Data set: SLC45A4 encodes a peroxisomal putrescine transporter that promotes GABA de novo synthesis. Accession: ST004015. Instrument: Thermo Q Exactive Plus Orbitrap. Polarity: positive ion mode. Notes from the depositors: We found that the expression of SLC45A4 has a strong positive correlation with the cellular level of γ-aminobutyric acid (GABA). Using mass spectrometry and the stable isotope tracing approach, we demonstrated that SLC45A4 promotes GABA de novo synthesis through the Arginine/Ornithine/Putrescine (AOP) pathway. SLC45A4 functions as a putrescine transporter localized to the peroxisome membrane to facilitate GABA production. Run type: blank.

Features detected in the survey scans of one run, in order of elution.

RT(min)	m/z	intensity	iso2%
4.86	153.091	2.1e4	-
4.87	249.169	2.5e4	-
4.87	237.196	2.2e4	-
4.87	226.047	2.1e4	-
4.87	198.112	2.1e4	-
4.88	172.112	2.2e4	-
4.89	195.044	2.5e4	-
4.89	165.102	2.1e4	-
4.89	141.983	2.5e4	-
4.89	350.326	2.2e4	-
4.90	125.107	2.3e4	-
4.90	105.043	2.0e4	-
4.91	152.128	2.4e4	-
4.91	180.102	2.3e4	-
4.91	107.120	2.3e4	-
4.91	128.071	2.2e4	-
4.92	101.108	2.3e4	-
4.92	186.024	2.1e4	-
4.92	112.087	2.3e4	-
4.93	151.123	2.4e4	-
4.94	301.949	2.8e4	-
4.94	162.969	2.4e4	-
4.94	343.971	2.8e4	-
4.94	135.080	2.4e4	-
4.94	230.175	2.4e4	-
4.95	372.318	2.7e4	-
4.95	210.133	2.3e4	-
4.95	142.086	3.3e4	-
4.95	166.107	2.7e4	-
4.96	372.065	2.7e4	-
4.96	107.120	2.5e4	-
4.96	307.247	2.3e4	-
4.97	75.100	2.2e4	-
4.97	423.944	2.2e4	-
4.97	315.963	2.1e4	-
4.97	385.942	2.0e4	-
4.97	173.128	2.1e4	-
4.98	316.320	2.5e4	-
4.99	161.096	2.2e4	-
4.99	237.978	2.2e4	-
